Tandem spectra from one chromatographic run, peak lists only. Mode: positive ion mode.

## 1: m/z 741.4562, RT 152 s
514.3001|14 513.2881|22 512.2938|65 497.2921|25 484.2939|51 472.1757|13
440.2575|29 399.2025|21 366.2219|13 365.2083|16 337.2289|54 302.1538|21
268.1664|15 252.1390|20 245.1364|36 240.1754|26 232.1202|16 230.1169|100
217.1346|33 212.0998|14 183.1499|45 155.0830|62

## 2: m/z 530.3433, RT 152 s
470.2523|6 383.2294|12 371.2135|12 338.7360|6 337.2126|7 302.1512|7
286.1823|12 284.1364|8 270.1344|7 266.0952|7 246.1303|6 245.1364|13
230.1723|6 229.1591|100 217.1361|31 200.1492|7 195.1221|11 161.1238|6
155.0845|34 143.1237|7 127.0901|6 70.0621|6

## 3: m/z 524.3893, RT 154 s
511.0049|10 387.3003|8 381.1655|7 370.2068|8 326.2113|12 312.1958|23
310.2147|30 281.2039|7 225.1517|7 215.1392|13 213.1663|43 212.1427|9
211.1413|12 198.1358|11 197.1331|91 186.1701|16 185.1682|29 170.1403|18
169.1368|100 116.0720|16 86.0993|23 70.0706|8

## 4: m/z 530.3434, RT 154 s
426.2560|8 383.2301|15 317.0845|8 302.1436|11 297.1913|6 285.1512|7
284.1380|17 251.1102|7 245.1328|21 237.1091|6 230.1652|14 229.1626|100
218.1107|6 217.1367|31 201.1241|7 184.0816|7 155.0829|53 132.1083|8
127.0924|11 120.0869|7 116.0698|9 86.1036|7

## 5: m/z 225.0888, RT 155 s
208.0899|5 207.0589|71 198.0803|7 197.0913|7 181.0672|4 180.0698|28
179.0644|100 171.0683|14 170.0553|8 153.0554|6 152.0533|14 145.0101|11
130.0504|6 98.0608|5

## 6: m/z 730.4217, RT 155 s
488.2889|11 340.1377|13 245.1720|12 244.1700|100 226.1570|11 218.1419|3
217.1353|16 147.1158|8 129.1062|3 84.0869|3

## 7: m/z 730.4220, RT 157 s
488.2909|8 459.2110|4 340.1349|16 245.1721|12 244.1697|100 226.1599|17
217.1361|30 167.0824|5 147.1178|8 70.0711|5

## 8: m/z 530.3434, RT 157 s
443.2542|5 393.2215|7 384.2346|9 383.2310|19 371.2173|6 337.2314|6
302.1547|14 287.1880|9 286.1775|32 270.1528|6 268.1795|6 245.1313|12
240.1715|6 230.1604|15 229.1581|100 217.1338|28 211.1566|5 156.0905|9
155.0851|29 127.0915|15 120.0858|11 70.0690|5

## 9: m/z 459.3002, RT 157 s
373.1562|5 362.1923|4 361.2000|6 360.1947|73 348.1979|6 338.1376|5
307.0964|4 295.2056|4 275.0912|4 264.1461|18 263.1422|100 213.1260|4
203.1269|5 197.1251|17 195.1151|12 194.1260|4 169.1314|14 167.1254|8
158.1038|6 127.0872|6 123.0597|4 70.0659|8

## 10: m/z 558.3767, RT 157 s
362.1986|5 361.1999|19 360.1962|98 344.1774|4 328.2247|3 327.2267|4
326.2069|4 264.1481|9 263.1416|100 247.1342|3 244.1292|5 230.1545|3
229.1615|5 213.0930|6 199.1435|4 195.1161|5 188.0464|3 171.1512|5
126.0565|4

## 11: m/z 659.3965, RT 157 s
590.7228|4 582.3865|5 560.2649|6 491.2540|9 467.1646|5 461.2690|4
345.1912|14 344.1847|100 326.1740|8 299.1725|5 285.1835|4 247.1324|9
245.1239|5 229.1250|11 227.1073|36 217.1362|7 199.1146|19 185.1671|4
170.1051|4 169.1029|24 141.1059|20 120.0799|4

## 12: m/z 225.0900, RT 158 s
209.0657|5 208.0587|13 207.0596|86 197.0845|6 182.0893|10 180.0671|26
179.0628|100 170.0594|8 159.0751|6 154.0585|6 153.0518|14 152.0522|10
125.0361|8

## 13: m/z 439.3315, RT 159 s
326.2066|14 325.2364|4 324.2304|8 296.2355|3 255.1697|3 230.1597|6
229.1565|42 212.1505|11 211.1477|92 184.1547|15 183.1519|100 167.1581|3
155.1536|4 116.0724|9 98.0631|9 86.1009|8 70.0697|11

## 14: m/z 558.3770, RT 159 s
361.2000|19 360.1937|100 264.1440|9 263.1421|87 199.1461|5 195.1154|6
171.1523|8

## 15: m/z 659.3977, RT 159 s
588.3054|4 542.2538|3 491.2489|15 413.2222|4 374.1692|7 345.1841|17
344.1852|100 326.1739|4 317.1677|4 316.1690|8 298.1567|10 247.1290|7
245.1254|8 229.1220|11 227.1043|41 217.1386|8 199.1109|21 169.0996|43
141.1051|10 120.0856|9 70.0668|3

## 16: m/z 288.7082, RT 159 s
263.1325|7 251.1551|17 246.1348|9 241.1147|7 224.1636|14 223.1581|89
206.1317|15 194.1346|11 191.1002|7 181.1098|7 179.1357|6 178.1381|99
170.0633|6 159.0668|6 154.0899|6 116.0741|14 110.0747|100 95.0626|11
93.0455|8 86.1003|13 83.0612|7 70.0673|11

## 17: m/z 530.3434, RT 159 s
432.1848|3 383.2283|13 377.4529|5 337.2187|3 305.1108|3 286.1783|19
284.1426|7 274.1551|3 270.1471|4 245.1330|13 242.1509|4 230.1598|11
229.1582|100 217.1338|20 169.1170|3 155.0841|31 155.0250|4 128.0950|4
127.0921|4 126.0544|4 120.0837|5 84.0459|3

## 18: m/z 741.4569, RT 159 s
594.3277|16 513.2974|20 512.2882|37 497.2621|7 484.2953|30 399.2009|9
366.2277|9 365.2194|31 337.2247|45 303.1543|7 302.1552|16 268.1719|8
252.1377|14 245.1329|7 240.1730|8 231.1247|6 230.1172|100 217.1328|28
213.0881|6 188.1436|20 183.1535|34 155.0843|24

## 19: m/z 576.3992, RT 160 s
461.2878|12 439.3244|9 358.1518|9 355.3466|12 326.2096|36 325.2401|12
265.1180|12 252.1546|16 251.1534|53 251.0391|9 245.1357|11 234.1201|14
228.1358|11 224.1633|12 223.1605|89 212.1478|26 211.1480|100 206.1356|12
183.1523|52 178.1340|10 116.0765|10 110.0767|12

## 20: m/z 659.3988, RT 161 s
588.3030|4 542.2629|3 492.2498|6 491.2531|10 413.2222|5 374.1723|5
345.1882|16 344.1854|100 326.1702|4 316.1692|11 298.1560|11 247.1308|10
245.1297|5 229.1206|13 228.1075|6 227.1070|43 217.1374|8 200.1176|4
199.1121|23 169.1008|31 141.1049|15 120.0851|6

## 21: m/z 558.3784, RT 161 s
361.1959|13 360.1954|100 264.1447|11 263.1432|83 200.1487|3 199.1502|9
195.1184|6 171.1553|4

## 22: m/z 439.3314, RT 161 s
376.1594|5 343.6922|4 327.2150|7 326.2120|23 324.2385|7 313.1350|5
311.0967|4 305.1554|4 299.1721|4 241.0907|5 229.1599|26 212.1425|7
211.1470|100 202.0288|5 184.1518|9 183.1502|78 181.1078|4 116.0752|12
98.0633|5 87.1059|4 86.1016|17 70.0688|11

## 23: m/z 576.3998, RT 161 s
461.3160|5 380.1824|6 336.1942|8 330.1904|7 327.2129|8 326.2079|37
252.1588|21 251.1545|66 233.1405|7 224.1589|20 223.1587|100 217.1346|11
212.1346|6 211.1474|65 184.1562|8 183.1523|54 178.1422|11 166.0639|7
138.0629|7 116.0741|11 110.0737|22 70.0673|5

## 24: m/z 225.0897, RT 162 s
209.0469|5 208.0611|21 207.0600|44 198.0804|6 197.0729|6 181.0755|5
180.0617|22 179.0644|100 171.0662|5 153.0473|23 152.0536|8 136.0270|4
86.0975|8

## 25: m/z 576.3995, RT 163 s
439.3007|6 433.2949|6 375.1538|6 337.0954|5 331.2174|6 327.2149|8
326.2072|28 252.1584|23 251.1536|100 229.1590|11 226.1285|5 224.1639|13
223.1598|86 212.1080|10 211.1482|91 206.1243|5 184.1563|13 183.1519|34
178.1339|11 130.0505|5 110.0768|20 70.0690|9

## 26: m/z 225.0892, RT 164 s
208.0643|4 207.0578|35 197.0829|4 181.0802|5 180.0653|14 179.0659|100
178.0570|3 177.0499|4 171.0670|5 170.0636|4 153.0526|7 152.0557|13
91.0582|4

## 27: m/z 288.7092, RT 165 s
252.1519|5 251.1559|15 234.1296|5 224.1659|4 223.1599|72 222.1586|5
206.1330|9 193.1396|4 181.1126|4 179.1398|9 178.1377|95 149.1094|3
116.0739|14 111.0790|7 110.0751|100 96.0828|5 95.0638|5 93.0476|6
83.0640|6 81.0448|5 71.0724|4 70.0699|9

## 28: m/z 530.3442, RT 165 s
384.2281|3 383.2340|15 286.1815|13 284.1393|6 268.1656|3 245.1306|5
230.1618|8 229.1598|100 217.1366|11 155.0852|29 127.0923|15 120.0844|8
70.0706|3

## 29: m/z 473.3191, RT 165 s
435.2656|5 376.2244|5 360.1216|4 328.1903|5 290.0482|3 285.1621|3
283.0885|4 247.1464|4 247.0507|14 245.1324|6 230.1666|6 229.1603|100
225.0883|5 218.1414|9 217.1386|34 183.1748|3 159.0752|5 157.0717|3
156.0827|4 132.0933|4 120.0856|10 70.0701|9

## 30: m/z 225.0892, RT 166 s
208.0661|10 207.0557|25 198.0856|4 197.0806|4 196.0882|5 182.0910|3
181.0759|6 180.0654|14 179.0644|100 171.0597|3 170.0637|3 155.0412|4
153.0482|7 152.0533|15

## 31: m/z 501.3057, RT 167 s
399.2040|19 365.2241|12 363.1779|13 337.2274|54 302.1554|13 261.1252|39
252.1397|27 245.1301|19 240.1768|12 233.1300|24 230.1165|100 218.1469|11
217.1398|20 213.0899|42 204.1438|12 183.1524|31 156.0846|12 155.0854|43
136.0805|20 133.0661|10 120.0841|15 70.0699|14

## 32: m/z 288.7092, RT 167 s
252.1672|6 251.1551|41 235.1602|5 235.0722|5 233.1606|6 224.1594|18
223.1600|93 213.1037|5 206.1319|12 193.1437|4 181.1153|5 180.1593|4
179.1395|6 178.1384|78 175.0764|6 164.0824|4 116.0748|17 111.0769|17
110.0750|100 95.0658|11 71.0741|7 70.0675|7

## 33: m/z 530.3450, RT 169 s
302.1542|4 284.1427|5 274.1599|4 230.1616|12 229.1598|100 155.0855|24
127.0913|15 120.0834|3 70.0687|4

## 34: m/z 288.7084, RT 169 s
273.0548|7 270.2078|10 251.1494|9 225.1615|5 223.1540|27 219.1666|5
206.1361|13 202.1381|12 197.1038|5 181.1102|6 179.1341|14 178.1370|47
175.0709|6 173.0862|5 144.0753|7 134.0792|7 116.0686|9 110.0762|100
95.0671|12 93.0494|7 70.0728|7

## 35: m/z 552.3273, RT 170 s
486.2689|9 440.2017|21 439.1965|100 378.1725|7 359.1547|8 344.2014|8
342.1454|28 331.2345|8 324.1382|11 297.1366|7 296.1334|22 286.0671|7
257.1156|7 229.1557|23 213.0887|8 211.1507|16 197.1307|9 183.1484|23
155.0968|10 138.0570|8 101.1140|11 92.0585|7

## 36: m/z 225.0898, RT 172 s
209.0843|3 208.0625|12 207.0606|19 197.0723|12 196.0850|3 189.0707|3
181.0820|11 180.0655|15 179.0634|100 171.0584|4 170.0621|6 153.0476|5
152.0506|11 130.0438|4 129.0493|4 125.0477|3

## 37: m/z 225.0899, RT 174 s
208.0623|4 207.0575|39 197.0668|7 181.0762|11 180.0639|30 179.0641|100
178.0349|5 170.0685|8 153.0504|3 152.0512|15 141.9407|3 130.0430|5

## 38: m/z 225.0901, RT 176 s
208.0587|7 207.0599|46 197.0802|9 196.0843|4 181.0811|13 180.8867|4
180.0688|13 179.0641|100 171.0621|5 170.0632|4 153.0446|4 152.0531|16
133.0548|3 129.0489|3 128.0444|5 127.0582|4 125.0544|5 115.0623|4

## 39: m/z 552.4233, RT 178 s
509.3058|5 439.2802|5 373.1683|4 360.0970|4 347.8173|5 342.2394|10
324.2364|16 278.2187|7 268.1889|4 255.1668|8 244.2088|5 230.1638|10
229.1564|100 224.1294|5 212.1537|5 211.1482|48 210.1361|5 183.1503|31
175.1213|4 165.1426|5 155.1522|5 70.0700|8

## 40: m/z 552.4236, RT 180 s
392.2962|3 326.2327|3 325.2338|4 324.2354|16 306.2227|9 295.0677|3
278.2311|3 230.1540|5 229.1571|100 212.1521|5 211.1485|43 184.1629|8
183.1518|53 126.0545|5 70.0692|4

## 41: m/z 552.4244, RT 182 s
428.2322|5 421.2958|13 399.7551|7 371.0780|5 360.2059|5 342.2288|6
325.0221|5 324.2356|14 308.2247|5 306.2177|7 278.2294|7 270.1131|6
263.7812|5 245.1460|5 244.0793|5 240.1680|5 230.1656|18 229.1580|100
211.1475|33 183.1500|43 173.8919|7 165.1126|4

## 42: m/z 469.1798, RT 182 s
452.3047|8 449.2596|10 413.1453|5 382.2238|7 288.2054|5 286.1853|6
280.1465|6 258.0462|6 255.0641|6 247.0547|50 246.0655|100 244.1789|7
243.1739|9 209.1393|7 206.0626|5 196.1204|8

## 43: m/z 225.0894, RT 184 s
208.0590|4 207.0614|36 197.0732|6 181.0680|4 180.0662|25 179.0635|100
178.0461|5 171.0598|6 153.0431|7 152.0498|12 130.0502|3

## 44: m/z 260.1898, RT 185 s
258.1526|19 229.0418|13 188.0757|16 187.0946|10 186.0889|13 184.0814|9
176.0663|16 175.0649|100 173.0690|17 162.0553|26 159.0670|51 158.0690|8
146.0602|15 104.0511|12

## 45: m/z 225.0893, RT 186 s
208.0624|12 207.0578|46 197.0767|4 181.0819|6 180.0656|21 179.0630|100
178.0348|4 177.1429|4 161.0992|5 159.0749|4 153.0516|5 152.0564|9
129.0418|5 120.0518|5 119.9610|4 84.9658|3

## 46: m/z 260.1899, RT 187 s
258.1581|15 242.1579|24 215.1365|28 189.0790|24 188.0740|39 187.7927|26
186.0585|50 184.0727|24 176.0630|19 175.0656|100 173.0857|19 165.0715|15
160.0733|50 159.0770|21 147.0748|36 146.0633|27 130.0703|28 90.0391|21

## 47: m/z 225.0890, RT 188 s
208.0561|4 207.0554|26 197.0751|3 180.0659|21 179.0643|100 178.0362|3
171.0595|3 153.0512|7 152.0515|5 120.0508|5

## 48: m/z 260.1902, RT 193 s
258.1827|25 242.1612|25 234.9449|19 222.8050|13 207.0521|10 202.0926|11
189.0792|12 188.0750|21 186.0587|25 184.0730|10 176.0716|26 175.0665|100
160.0655|18 159.0751|53 158.0602|21 147.0724|27 146.0617|15 144.0522|10
142.0623|10

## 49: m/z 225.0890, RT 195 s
208.0687|6 207.0565|42 197.0782|12 181.0806|4 180.0665|16 179.0646|100
171.0624|4 170.0611|4 153.0500|6 152.0536|12

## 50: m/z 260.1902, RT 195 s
258.1616|7 243.1720|28 242.1511|11 216.9355|13 214.1411|11 192.9288|11
192.0263|17 190.0884|17 188.0746|31 182.0978|10 177.0752|10 176.0725|22
175.0683|100 174.0673|18 172.0842|24 162.0685|13 161.0427|12 159.0723|36
147.0729|25 146.0627|39

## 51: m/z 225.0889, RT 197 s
208.0599|6 207.0569|24 197.0724|3 180.0662|19 179.0634|100 171.0538|4
153.0482|10 152.0517|8

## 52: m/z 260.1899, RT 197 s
258.1645|17 242.1508|11 221.0384|13 202.0922|14 189.0701|11 188.0757|22
187.0596|15 186.0932|44 176.0664|47 175.0684|100 172.0752|20 162.0589|17
160.0813|8 159.0668|33 158.0664|12 147.0693|21 146.0681|21 145.0491|14
133.0549|19 129.0635|9 118.0696|11 100.0781|12

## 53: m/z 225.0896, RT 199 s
208.0606|4 207.0588|33 197.0755|7 180.0661|19 179.0638|100 171.0616|4
153.0498|7 152.0534|11

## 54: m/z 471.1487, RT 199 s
378.1719|4 355.1787|5 317.0615|4 273.0543|5 250.1280|6 249.0558|4
248.0517|23 247.0508|100 244.1799|6 228.1456|6 226.0803|5 219.0306|6
207.0542|13 181.0670|6 140.0636|5 130.0721|3

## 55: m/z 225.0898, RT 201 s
208.0610|7 207.0594|29 197.0745|3 180.0657|13 179.0650|100 171.0581|3
153.0502|4 152.0532|6

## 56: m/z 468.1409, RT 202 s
441.0030|5 412.2783|4 380.0094|4 337.2595|8 317.0494|5 273.0548|10
262.0551|9 255.0366|9 253.0435|17 248.0595|5 247.0508|100 245.1708|5
244.1759|11 244.0498|8 241.1805|4 237.0425|4 226.0763|5 223.0241|4
219.0251|7 211.0892|5 207.0584|13 147.1210|4

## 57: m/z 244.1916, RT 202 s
242.1545|18 224.1011|17 200.0771|11 196.0761|11 185.0877|24 184.0732|18
179.0744|13 176.0676|18 173.0862|12 172.0798|100 160.0700|16 159.0717|44
147.0669|12 145.0524|13 144.1059|10

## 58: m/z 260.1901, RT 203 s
258.1891|17 242.1687|7 199.1044|8 198.0894|7 189.0794|10 188.0768|27
186.0603|19 185.0950|11 176.0715|20 175.0640|100 173.0861|7 162.0591|21
161.0833|7 159.0683|69 158.0638|8 147.0692|30 146.0629|16 144.0370|10
123.0457|9 119.0763|7 116.0493|11 93.0642|9

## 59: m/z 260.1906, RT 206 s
258.1601|17 246.1550|7 242.1710|8 221.0671|7 200.0637|6 188.0775|17
186.0883|13 184.0902|7 177.0752|6 176.0685|18 175.0654|100 174.9948|10
174.0600|10 173.0888|10 172.0769|7 168.0826|8 162.0596|18 160.0674|6
159.0692|49 158.0599|7 147.0701|28 146.0623|7

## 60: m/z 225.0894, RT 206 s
208.0632|7 207.0605|43 197.0708|5 181.0738|3 180.0640|11 179.0641|100
172.0703|3 170.0666|4 155.0569|4 125.0403|5

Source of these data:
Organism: Pseudomonas aeruginosa
MS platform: microTOF LC
Study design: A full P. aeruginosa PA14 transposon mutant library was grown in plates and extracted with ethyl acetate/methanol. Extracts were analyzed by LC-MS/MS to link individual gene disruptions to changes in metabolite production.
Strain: PA14
Genotype: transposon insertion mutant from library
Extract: ethyl acetate/methanol
Project: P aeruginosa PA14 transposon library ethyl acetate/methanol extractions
